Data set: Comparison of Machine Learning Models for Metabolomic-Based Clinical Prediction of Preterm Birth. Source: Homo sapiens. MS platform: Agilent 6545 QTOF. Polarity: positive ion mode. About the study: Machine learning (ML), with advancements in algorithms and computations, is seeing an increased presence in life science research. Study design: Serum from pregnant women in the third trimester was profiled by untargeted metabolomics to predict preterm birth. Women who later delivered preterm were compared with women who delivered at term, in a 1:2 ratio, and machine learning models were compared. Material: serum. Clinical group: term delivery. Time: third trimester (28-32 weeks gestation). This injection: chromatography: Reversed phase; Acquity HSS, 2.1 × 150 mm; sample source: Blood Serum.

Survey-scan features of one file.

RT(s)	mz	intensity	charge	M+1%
635	706.973	1.1e3	2	87
635	590.402	3.4e3	-	-
635	380.244	2.0e3	2	35
636	537.338	3.6e3	1	25
636	593.380	2.1e3	-	-
636	709.451	1.9e3	-	-
636	532.382	1.0e3	1	42
636	493.988	1.0e3	-	-
637	590.903	1.1e3	-	-
637	473.830	1.1e3	-	-
637	480.631	2.0e3	3	71
637	927.620	1.8e3	1	44
637	493.311	4.8e3	1	33
637	478.979	1.2e3	3	77
638	473.328	3.1e3	1	10
638	365.134	2.7e3	1	21
638	558.679	9.7e2	3	97
638	589.900	5.3e3	-	-
638	317.208	1.8e3	1	23
638	405.260	4.5e3	1	22
638	449.286	4.4e3	1	21
638	361.234	4.3e3	1	18
639	399.197	1.6e3	1	28
639	335.182	3.7e3	1	17
639	709.953	1.5e3	-	-
640	472.827	6.9e3	-	-
640	399.249	5.7e3	1	15
640	236.164	2.8e3	1	19
640	464.311	2.7e3	1	20
640	178.580	2.3e3	2	21
640	262.143	1.4e3	-	-
640	101.950	1.1e3	-	-
640	277.179	3.9e3	1	19
640	199.093	1.4e3	-	-
640	84.960	1.4e3	-	-
642	140.951	1.6e3	-	-
642	688.518	1.4e3	-	-
642	687.939	2.0e3	-	-
642	283.223	1.7e3	1	22
642	568.890	1.2e3	2	36
643	694.477	2.4e3	-	-
643	559.373	1.3e3	-	-
643	684.960	1.9e3	2	75
644	465.955	1.6e3	3	78
644	687.438	2.8e3	-	-
644	559.876	9.2e2	-	-
644	451.315	2.5e3	-	-
645	503.353	1.2e3	1	31
645	544.004	9.6e2	-	-
645	567.887	5.7e3	2	63
645	454.294	1.7e3	-	-
645	371.275	1.3e3	-	-
645	124.964	1.1e3	-	-
645	450.814	5.4e3	-	-
645	883.594	2.4e3	1	45
645	688.441	9.5e2	-	-
646	442.300	1.2e3	2	59
646	527.677	9.8e2	-	-
646	665.926	2.7e3	-	-
646	373.233	1.3e3	-	-
647	331.187	2.1e3	1	23
647	529.329	1.3e3	3	74
647	508.374	1.3e3	1	33
647	662.947	2.5e3	1	25
648	465.244	1.4e3	1	24
648	451.280	9.7e2	3	80
648	665.425	4.3e3	1	29
648	663.449	1.7e3	-	-
648	335.124	1.0e3	-	-
649	548.854	6.7e3	2	35
649	281.171	2.1e3	-	-
649	545.874	6.2e3	-	-
649	567.349	3.7e3	1	33
649	537.360	1.4e3	2	61
650	157.083	1.2e3	-	-
650	514.653	1.3e3	3	88
651	546.375	3.5e3	2	34
651	295.166	1.3e3	-	-
652	409.197	2.4e3	1	22
653	643.412	5.1e3	2	67
653	428.801	2.8e3	2	45
653	70.991	2.1e3	-	-
653	379.186	4.5e3	1	22
654	649.448	4.1e3	1	32
654	640.934	3.0e3	-	-
654	513.001	9.8e2	-	-
654	354.263	1.0e3	-	-
654	644.492	1.0e3	1	33
655	839.568	3.6e3	-	-
655	269.247	1.1e3	-	-
655	611.374	9.8e2	1	43
655	567.349	2.7e3	-	-
655	834.612	1.2e3	1	36
655	518.366	9.4e2	1	29
655	490.335	2.0e3	1	26
655	527.342	1.7e3	-	-
655	319.223	1.1e3	-	-
656	339.156	4.2e3	1	15
656	695.396	3.3e3	1	30
656	524.362	3.2e3	2	32
656	641.436	2.0e3	-	-
656	517.273	1.7e3	-	-
656	840.571	1.3e3	-	-
656	329.207	1.2e3	-	-
656	521.383	8.6e2	-	-
656	465.244	5.1e3	1	20
656	369.127	1.4e3	-	-
656	526.840	5.6e3	-	-
656	644.415	1.4e3	-	-
656	515.346	1.3e3	-	-
657	738.973	9.0e2	-	-
657	579.291	7.0e3	1	25
658	523.861	6.2e3	-	-
658	324.216	2.8e3	1	22
659	618.921	3.6e3	1	27
659	411.093	1.4e3	-	-
659	205.085	9.0e2	-	-
659	409.197	2.1e3	1	21
659	498.326	9.3e2	-	-
660	500.312	1.0e3	-	-
660	621.901	4.2e3	-	-
661	619.423	2.1e3	-	-
661	499.978	1.4e3	-	-
661	591.405	1.1e3	1	25
661	621.399	6.5e3	1	21
662	379.187	5.5e3	1	19
663	353.207	2.7e3	1	22
663	547.377	1.6e3	-	-
663	716.960	1.0e3	2	46
663	790.586	9.1e2	-	-
663	795.542	3.3e3	1	39
663	505.329	1.7e3	-	-
663	501.848	5.4e3	-	-
664	409.265	4.3e3	2	36
664	605.421	1.6e3	-	-
664	716.459	1.3e3	-	-
664	406.787	9.6e2	-	-
664	349.176	6.4e3	1	19
664	502.850	9.0e2	-	-
665	503.353	2.2e3	-	-
665	485.637	1.0e3	-	-
665	69.994	5.1e3	-	-
665	493.334	1.1e3	-	-
665	483.651	9.9e2	-	-
665	327.228	3.6e3	1	19
665	502.349	2.9e3	-	-
665	713.981	9.6e2	2	70
666	599.386	6.7e3	-	-
666	331.223	2.8e3	1	18
666	485.303	1.3e3	-	-
666	459.327	3.4e3	1	22
666	597.409	2.4e3	-	-
667	599.887	4.1e3	2	41
667	415.301	5.2e3	1	18
668	596.908	3.6e3	1	24
668	372.278	1.1e3	-	-
668	186.583	1.2e3	2	25
669	201.975	1.2e3	-	-
669	371.275	6.1e3	-	-
669	694.446	1.8e3	2	68
669	691.968	1.4e3	1	37
669	465.244	9.6e2	-	-
670	373.233	2.2e3	1	23
672	692.470	9.1e2	-	-
672	575.898	8.5e2	-	-
672	479.835	4.0e3	2	59
673	751.516	3.2e3	1	36
673	361.176	1.5e3	1	26
673	470.627	1.1e3	-	-
673	297.239	1.1e3	-	-
674	581.364	2.3e3	1	33
674	483.315	1.3e3	-	-
674	387.252	9.7e2	2	42
674	574.895	3.6e3	2	60
675	670.457	1.1e3	-	-
675	577.373	6.6e3	2	59
675	672.433	2.4e3	2	77
676	299.197	1.3e3	-	-
677	349.176	1.1e3	-	-
677	91.007	1.2e3	-	-
678	669.955	1.5e3	-	-
678	391.186	9.7e2	-	-
679	479.260	2.2e3	1	21
680	439.187	1.2e3	1	36
680	897.609	1.1e3	1	43
680	375.249	1.2e3	1	25
681	460.299	4.9e3	-	-
681	509.307	2.8e3	1	23
681	457.821	2.7e3	2	47
681	648.443	1.2e3	-	-
682	555.360	6.0e3	2	57
682	182.961	1.2e3	-	-
682	321.239	1.1e3	1	22
682	552.882	3.9e3	2	60
682	460.801	2.5e3	2	30
682	409.255	8.8e2	-	-
682	650.921	2.1e3	-	-
683	707.489	1.6e3	1	41
684	524.369	1.3e3	1	31
684	693.473	1.0e3	1	45
